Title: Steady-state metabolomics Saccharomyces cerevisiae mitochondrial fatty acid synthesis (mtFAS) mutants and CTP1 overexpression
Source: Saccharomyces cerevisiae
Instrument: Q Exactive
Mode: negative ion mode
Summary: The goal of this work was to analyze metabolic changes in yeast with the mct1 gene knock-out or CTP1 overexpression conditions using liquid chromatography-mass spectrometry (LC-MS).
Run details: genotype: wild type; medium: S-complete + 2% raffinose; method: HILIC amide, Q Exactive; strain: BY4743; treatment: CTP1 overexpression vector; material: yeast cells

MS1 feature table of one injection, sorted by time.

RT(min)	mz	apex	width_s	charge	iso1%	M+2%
1.32	170.047	6.9e6	3	-	-	-
1.32	82.030	6.7e6	3	-	-	-
1.32	117.021	6.5e6	3	-	-	-
1.32	223.074	5.9e6	4	-	-	-
1.32	108.021	5.6e6	2	-	-	-
1.32	200.058	5.3e6	5	-	-	-
1.32	130.046	5.2e6	3	1	13	60
1.32	104.026	5.2e6	3	-	-	-
1.32	110.036	5.0e6	3	-	-	-
1.32	124.015	3.5e6	1	-	-	-
1.32	118.005	3.5e6	1	-	-	-
1.32	111.020	3.1e6	8	-	-	-
1.32	129.034	2.8e6	3	-	-	-
1.32	97.041	2.6e6	4	-	-	-
1.32	174.042	2.5e6	4	-	-	-
1.32	197.058	2.4e6	3	-	-	-
1.32	102.010	2.4e6	1	-	-	-
1.32	94.041	2.4e6	3	-	-	-
1.32	77.014	2.4e6	4	-	-	-
1.32	171.031	2.3e6	3	-	-	-
1.32	119.037	2.3e6	3	-	-	-
1.32	133.016	2.2e6	6	-	-	-
1.33	241.084	3.4e6	6	-	-	-
1.33	204.089	3.4e6	6	-	-	-
1.33	225.089	1.4e7	5	-	-	-
1.33	184.063	1.1e7	4	-	-	-
1.33	196.063	1.1e7	4	1	10	-
1.33	210.078	1.1e7	4	-	-	-
1.33	237.089	1.1e7	4	1	13	-
1.33	169.052	1.1e7	4	-	-	-
1.33	211.074	8.9e6	4	-	-	-
1.33	182.047	8.4e6	3	-	-	-
1.33	252.100	7.3e6	5	1	15	20
1.33	108.057	6.2e6	7	-	-	-
1.33	199.063	5.0e6	4	-	-	-
1.33	201.078	5.0e6	5	-	-	-
1.33	199.074	4.7e6	5	-	-	-
1.33	138.067	4.4e6	4	-	-	-
1.33	264.100	4.3e6	5	-	-	-
1.33	266.116	4.0e6	5	-	-	-
1.33	208.063	3.8e6	4	-	-	-
1.33	212.058	3.8e6	4	-	-	-
1.33	144.020	3.7e6	3	-	-	-
1.33	158.055	3.6e6	3	-	-	-
1.33	238.085	3.6e6	5	-	-	-
1.33	148.063	3.4e6	6	-	-	-
1.33	235.074	3.3e6	4	-	-	-
1.33	278.116	3.1e6	5	-	-	-
1.33	129.046	3.1e6	3	-	-	-
1.33	279.111	2.9e6	2	-	-	-
1.33	213.078	2.9e6	6	-	-	-
1.33	154.041	2.8e6	3	-	-	-
1.33	242.105	2.7e6	6	-	-	-
1.33	254.116	2.6e6	3	-	-	-
1.33	250.084	2.5e6	5	-	-	-
1.33	198.042	2.5e6	3	-	-	-
1.33	215.094	2.4e6	5	-	-	-
1.33	257.116	2.4e6	6	-	-	-
1.33	218.105	2.4e6	6	-	-	-
1.33	176.094	2.3e6	4	-	-	-
1.33	224.058	2.3e6	3	-	-	-
1.33	282.111	2.3e6	5	-	-	-
1.33	268.095	2.2e6	4	-	-	-
1.33	290.116	2.2e6	5	-	-	-
1.34	172.052	4.4e6	5	-	-	-
1.34	144.044	3.9e6	3	-	-	-
1.34	236.094	2.6e6	6	-	-	-
1.34	291.111	2.3e6	5	-	-	-
1.35	155.037	1.3e7	3	-	-	-
1.35	259.839	5.9e6	2	-	-	-
1.35	249.089	3.5e6	5	-	-	-
1.35	255.100	3.4e6	5	-	-	-
1.35	186.042	2.8e6	5	-	-	-
1.35	267.100	2.8e6	5	-	-	-
1.35	167.036	2.5e6	3	-	-	-
1.35	227.069	2.3e6	6	-	-	-
1.35	146.047	3.1e6	4	-	-	-
1.36	305.127	2.5e6	5	-	-	-
1.37	117.021	6.2e6	1	-	-	-
1.37	141.021	5.7e6	1	-	-	-
1.37	107.038	5.5e6	1	-	-	-
1.37	118.005	3.6e6	1	-	-	-
1.37	102.010	3.1e6	1	-	-	-
1.37	198.042	2.6e6	1	-	-	-
1.37	276.100	2.6e6	6	-	-	-
1.37	180.032	2.2e6	1	-	-	-
1.39	82.041	7.3e6	3	-	-	-
1.39	82.030	7.1e6	4	-	-	-
1.39	85.004	6.0e6	20	-	-	-
1.39	81.046	4.7e6	4	-	-	-
1.39	176.998	2.5e6	2	-	-	-
1.39	122.056	2.4e6	1	-	-	-
1.39	185.071	2.3e6	6	-	-	-
1.43	134.895	5.3e6	2	-	-	-
1.43	210.078	1.3e7	4	-	-	-
1.43	237.089	1.1e7	2	1	12	-
1.43	211.074	8.3e6	1	1	16	-
1.43	252.100	7.9e6	1	1	17	24
1.43	202.073	7.7e6	4	-	-	-
1.43	223.074	6.8e6	1	-	-	-
1.43	141.021	6.3e6	3	-	-	-
1.43	264.100	6.1e6	1	-	-	-
1.43	188.094	5.3e6	7	-	-	-
1.43	199.074	5.3e6	1	-	-	-
1.43	266.116	5.0e6	2	-	-	-
1.43	238.085	4.8e6	1	-	-	-
1.43	251.105	4.3e6	2	-	-	-
1.43	278.116	4.1e6	2	-	-	-
1.43	255.100	4.1e6	3	-	-	-
1.43	249.089	3.8e6	2	-	-	-
1.43	229.084	3.6e6	2	-	-	-
1.43	279.111	3.5e6	1	-	-	-
1.43	276.100	3.4e6	1	-	-	-
1.43	250.085	3.4e6	1	-	-	-
1.43	212.058	3.3e6	1	-	-	-
1.43	197.058	3.0e6	1	-	-	-
1.43	291.111	3.0e6	1	-	-	-
1.43	305.127	2.8e6	1	-	-	-
1.43	146.047	2.8e6	2	-	-	-
1.43	242.105	2.7e6	4	-	-	-
1.43	303.111	2.6e6	1	-	-	-
1.43	235.074	2.6e6	2	-	-	-
1.43	167.036	2.5e6	2	-	-	-
1.43	263.105	2.5e6	2	-	-	-
1.43	267.100	2.5e6	4	-	-	-
1.43	293.127	2.4e6	1	-	-	-
1.43	236.094	2.4e6	4	-	-	-
1.43	282.111	2.3e6	2	-	-	-
1.43	317.127	2.3e6	1	-	-	-
1.43	269.115	2.2e6	2	-	-	-
1.43	262.085	2.2e6	1	-	-	-
1.43	239.069	2.2e6	2	-	-	-
1.43	280.131	2.2e6	1	-	-	-
1.44	117.021	6.8e6	3	-	-	-
1.44	171.031	2.6e6	3	-	-	-
1.44	106.046	2.2e6	4	-	-	-
1.44	114.010	2.2e6	3	-	-	-
1.44	573.208	5.3e6	1	-	-	-
1.44	462.205	2.2e6	2	-	-	-
1.44	489.277	2.2e6	5	-	-	-
1.45	82.030	5.8e6	2	-	-	-
1.45	106.045	4.8e6	2	-	-	-
1.45	124.015	4.3e6	2	-	-	-
1.45	145.016	3.0e6	2	-	-	-
1.45	91.033	2.4e6	1	-	-	-
1.45	130.029	2.3e6	3	-	-	-
1.45	97.005	2.2e6	3	-	-	-
1.45	471.267	2.6e6	4	-	-	-
1.45	294.182	2.6e6	4	-	-	-
1.46	337.205	3.8e6	4	-	-	-
1.46	155.037	1.5e7	2	1	8	-
1.46	147.031	9.0e6	3	-	-	-
1.46	82.041	8.2e6	3	-	-	-
1.46	195.068	5.6e6	4	-	-	-
1.46	160.063	5.0e6	3	-	-	-
1.46	133.060	4.1e6	2	-	-	-
1.46	144.020	4.0e6	3	-	-	-
1.46	121.028	3.8e6	2	-	-	-
1.46	121.060	3.4e6	2	-	-	-
1.46	122.056	3.2e6	1	-	-	-
1.46	129.033	3.0e6	3	-	-	-
1.46	77.014	2.8e6	2	-	-	-
1.46	173.066	2.4e6	2	-	-	-
1.47	91.033	2.6e6	5	-	-	-
1.48	307.195	5.2e6	5	-	-	-
1.48	279.163	4.5e6	4	-	-	-
1.48	377.200	2.9e6	4	-	-	-
1.48	309.174	7.6e6	4	1	17	-
1.48	353.200	4.6e6	4	1	21	-
1.48	365.236	3.8e6	3	1	25	-
1.48	397.226	2.9e6	4	-	-	-
1.48	381.231	2.9e6	4	-	-	-
1.48	323.190	2.4e6	5	-	-	-
1.50	279.127	2.9e6	4	-	-	-
1.50	450.289	2.2e6	4	-	-	-
1.50	82.041	7.4e6	3	-	-	-
1.51	155.037	1.4e7	2	-	-	-
1.51	175.063	1.2e7	2	-	-	-
1.51	182.047	9.1e6	2	-	-	-
1.51	143.036	8.3e6	3	-	-	-
1.51	181.052	6.2e6	3	-	-	-
1.51	108.021	4.9e6	2	-	-	-
1.51	185.047	4.4e6	3	-	-	-
1.51	146.055	4.2e6	2	-	-	-
1.51	241.084	4.1e6	3	-	-	-
1.51	144.020	3.9e6	3	-	-	-
1.51	191.094	3.2e6	2	-	-	-
1.51	154.041	3.0e6	2	-	-	-
1.51	176.047	3.0e6	2	-	-	-
1.51	119.045	2.8e6	2	-	-	-
1.51	203.058	2.6e6	2	-	-	-
1.51	120.061	2.6e6	3	-	-	-
1.51	290.116	2.6e6	3	-	-	-
1.51	171.031	2.6e6	2	-	-	-
1.51	156.032	2.5e6	5	-	-	-
1.51	176.998	2.4e6	2	-	-	-
1.51	187.082	2.3e6	3	-	-	-
1.51	141.021	6.4e6	2	-	-	-
1.51	144.044	4.1e6	2	-	-	-
1.51	253.084	3.6e6	2	-	-	-
1.51	240.089	2.7e6	2	-	-	-
1.51	186.042	2.5e6	2	-	-	-
1.51	167.036	2.5e6	2	-	-	-
1.51	174.042	2.4e6	3	-	-	-
1.51	268.095	2.2e6	3	-	-	-
1.51	313.164	3.3e6	4	-	-	-
1.53	654.305	6.0e6	3	1	25	-
1.53	298.156	3.0e6	4	-	-	-
1.55	163.009	2.4e6	2	-	-	-
1.55	281.142	2.3e6	5	1	32	-
1.55	82.041	6.8e6	2	-	-	-
1.55	228.089	5.6e6	2	-	-	-
1.55	137.036	3.1e6	2	-	-	-
1.55	160.071	2.5e6	2	-	-	-
1.55	291.111	2.4e6	2	-	-	-
1.55	91.033	2.3e6	1	-	-	-
1.55	162.031	2.3e6	2	-	-	-
1.55	146.036	1.6e7	2	-	-	-
1.55	155.037	1.5e7	2	1	8	-
1.55	89.015	1.5e7	2	1	6	-
1.55	225.089	1.4e7	2	-	-	-
1.55	107.025	1.3e7	2	-	-	-
1.55	136.052	1.3e7	2	1	7	-
1.55	93.010	1.3e7	2	-	-	-
1.55	196.063	1.2e7	2	-	-	-
1.55	183.068	1.2e7	2	-	-	-
1.55	184.063	1.2e7	2	-	-	-
1.55	173.047	1.1e7	2	-	-	-
1.55	161.047	1.0e7	2	-	-	-
1.55	169.052	1.0e7	2	-	-	-
1.55	120.021	9.8e6	2	-	-	-
1.55	119.025	9.8e6	2	-	-	-
1.55	158.047	9.4e6	2	-	-	-
1.55	143.036	9.4e6	2	-	-	-
1.55	182.047	9.0e6	2	-	-	-
1.55	159.031	8.9e6	1	-	-	-
1.55	147.031	8.9e6	2	-	-	-
1.55	170.047	8.6e6	1	-	-	-
1.55	95.025	8.5e6	2	-	-	-
1.55	211.074	8.3e6	2	-	-	-
1.55	141.021	6.8e6	2	-	-	-
1.55	117.021	6.7e6	2	-	-	-
1.55	158.036	6.0e6	2	-	-	-
1.55	110.036	5.9e6	2	-	-	-
1.55	188.058	5.8e6	2	-	-	-
1.55	108.021	5.7e6	2	-	-	-
1.55	205.073	5.4e6	2	-	-	-
1.55	190.073	5.4e6	2	-	-	-
1.55	104.026	5.3e6	2	-	-	-
1.55	200.058	5.3e6	2	-	-	-
1.55	144.044	4.7e6	2	-	-	-
1.55	132.021	4.5e6	1	-	-	-
1.55	181.052	4.5e6	2	-	-	-
1.55	121.028	4.5e6	2	-	-	-
1.55	134.060	4.3e6	2	-	-	-
1.55	197.083	4.2e6	2	-	-	-
1.55	135.031	4.2e6	2	-	-	-
1.55	222.078	3.9e6	2	-	-	-
1.55	144.020	3.7e6	2	-	-	-
1.55	208.063	3.6e6	2	-	-	-
1.55	79.030	3.4e6	2	-	-	-
1.55	99.020	3.4e6	2	-	-	-
1.55	150.031	3.4e6	2	-	-	-
1.55	123.020	3.4e6	2	-	-	-
1.55	212.058	3.3e6	2	-	-	-
1.55	146.047	3.3e6	2	-	-	-
1.55	124.015	3.3e6	2	-	-	-
1.55	106.046	3.2e6	1	-	-	-
1.55	186.042	3.1e6	1	-	-	-
1.55	119.036	2.9e6	2	-	-	-
1.55	122.056	2.9e6	2	-	-	-
1.55	129.033	2.8e6	2	-	-	-
1.55	119.049	2.8e6	1	-	-	-
1.55	191.058	2.8e6	2	-	-	-
1.55	102.010	2.7e6	2	-	-	-
1.55	197.058	2.6e6	2	-	-	-
1.55	174.042	2.6e6	2	-	-	-
1.55	190.062	2.6e6	2	-	-	-
1.55	176.058	2.6e6	2	-	-	-
1.55	171.031	2.5e6	2	-	-	-
1.55	198.042	2.4e6	3	-	-	-
1.55	185.071	2.3e6	2	-	-	-
1.55	135.020	2.2e6	2	-	-	-
1.57	277.184	2.5e6	4	-	-	-
1.58	126.905	9.6e6	3	-	-	-
1.58	134.895	3.1e6	2	-	-	-
1.58	289.110	3.0e6	3	-	-	-
1.59	186.042	3.2e6	1	-	-	-
1.61	136.052	1.4e7	5	-	-	-
1.61	156.057	1.4e7	4	-	-	-
1.61	146.073	1.3e7	5	1	10	14
1.61	210.078	1.3e7	5	1	14	-
1.61	237.089	1.2e7	2	1	14	-
1.61	196.063	1.2e7	4	-	-	-
1.61	187.063	1.1e7	5	-	-	-
1.61	185.083	1.1e7	5	1	18	-
1.61	200.094	1.1e7	5	1	12	-
1.61	252.100	1.0e7	2	-	-	-
1.61	142.041	1.0e7	5	-	-	-
1.61	211.074	9.6e6	5	-	-	-
1.61	161.083	9.4e6	5	1	11	-
1.61	161.047	9.2e6	4	-	-	-
1.61	212.094	8.6e6	5	-	-	-
1.61	82.041	8.3e6	3	-	-	-
1.61	174.078	7.9e6	5	-	-	-
1.61	82.030	7.8e6	2	-	-	-
1.61	239.105	7.7e6	3	-	-	-
1.61	223.074	7.5e6	5	1	15	-
1.61	214.073	7.4e6	5	-	-	-
1.61	216.089	6.7e6	5	-	-	-
1.61	107.038	6.6e6	1	-	-	-
1.61	181.052	6.1e6	4	-	-	-
1.61	81.046	5.8e6	4	-	-	-
1.61	162.079	5.7e6	5	-	-	-
1.61	205.073	5.5e6	3	-	-	-
1.61	224.094	5.5e6	4	-	-	-
1.61	174.067	5.2e6	5	-	-	-
1.61	241.084	5.0e6	5	-	-	-
1.61	172.052	5.0e6	4	-	-	-
1.61	227.105	4.9e6	5	-	-	-
1.61	197.083	4.9e6	5	-	-	-
1.61	199.063	4.9e6	5	-	-	-
1.61	117.021	4.9e6	2	-	-	-
1.61	138.067	4.8e6	5	-	-	-
1.61	264.100	4.8e6	3	-	-	-
1.61	187.074	4.7e6	4	-	-	-
1.61	158.055	4.6e6	4	-	-	-
1.61	222.078	4.3e6	4	-	-	-
1.61	226.073	4.3e6	5	-	-	-
1.61	144.044	4.3e6	4	-	-	-
1.61	243.100	4.1e6	5	-	-	-
1.61	201.089	4.1e6	4	-	-	-
1.61	249.089	3.9e6	3	-	-	-
1.61	148.063	3.9e6	5	-	-	-
1.61	203.094	3.9e6	4	-	-	-
1.61	204.089	3.8e6	5	-	-	-
1.61	123.020	3.7e6	4	-	-	-
1.61	191.094	3.6e6	5	-	-	-
1.61	129.046	3.5e6	4	-	-	-
1.61	235.074	3.4e6	3	-	-	-
1.61	208.063	3.3e6	2	-	-	-
1.61	276.100	3.3e6	2	-	-	-
1.61	227.069	3.3e6	5	-	-	-
1.61	176.083	3.2e6	5	-	-	-
1.61	230.105	3.2e6	5	-	-	-
1.61	165.078	3.1e6	5	-	-	-
1.61	214.110	2.8e6	6	-	-	-
1.61	240.100	2.8e6	4	-	-	-
1.61	305.127	2.7e6	3	-	-	-
1.61	240.089	2.7e6	5	-	-	-
1.61	291.111	2.6e6	3	-	-	-
1.61	176.094	2.6e6	5	-	-	-
1.61	263.105	2.6e6	2	-	-	-
1.61	282.111	2.5e6	2	-	-	-
1.61	103.031	2.5e6	2	-	-	-
1.61	149.083	2.5e6	5	-	-	-
1.61	167.036	2.5e6	4	-	-	-
1.61	226.085	2.4e6	5	-	-	-
1.61	257.115	2.4e6	3	-	-	-
1.61	236.094	2.4e6	3	-	-	-
1.61	215.105	2.3e6	3	-	-	-
1.61	185.071	2.2e6	4	-	-	-
1.61	97.005	2.2e6	4	-	-	-
1.61	183.068	1.4e7	5	-	-	-
1.61	175.063	1.3e7	4	-	-	-
1.61	173.083	1.1e7	5	1	11	-
1.61	189.078	9.3e6	5	-	-	-
1.61	119.025	9.0e6	4	-	-	-
1.61	158.072	6.4e6	5	-	-	-
1.61	201.078	5.7e6	5	-	-	-
1.61	158.036	5.5e6	4	-	-	-
1.61	130.046	5.0e6	4	-	-	-
1.61	117.046	3.3e6	5	-	-	-
1.61	164.083	2.7e6	5	-	-	-
1.61	97.041	2.7e6	5	-	-	-
1.61	178.062	2.4e6	4	-	-	-
1.62	150.067	1.2e7	5	-	-	-
1.62	123.057	9.7e6	5	-	-	-
1.62	96.057	9.5e6	5	-	-	-
1.62	177.078	7.8e6	5	-	-	-
1.62	121.041	6.9e6	5	-	-	-
1.62	119.062	5.9e6	5	-	-	-
1.62	108.057	5.8e6	4	-	-	-
1.62	251.105	4.8e6	5	-	-	-
1.62	164.047	4.7e6	5	-	-	-
1.62	170.072	4.0e6	4	-	-	-
1.62	191.057	3.2e6	5	-	-	-
1.62	213.078	3.1e6	4	-	-	-
1.62	94.030	2.3e6	5	-	-	-
1.62	166.062	2.3e6	5	-	-	-
1.62	187.099	2.2e6	5	-	-	-
1.62	151.051	2.2e6	4	-	-	-
1.62	202.073	8.9e6	5	1	12	-
1.62	135.068	5.7e6	4	-	-	-
1.62	266.116	5.3e6	3	-	-	-
1.62	279.111	3.6e6	2	-	-	-
1.62	173.066	3.2e6	2	-	-	-
1.62	120.061	2.8e6	4	-	-	-
1.62	199.082	2.6e6	2	-	-	-
1.62	224.058	2.6e6	4	-	-	-
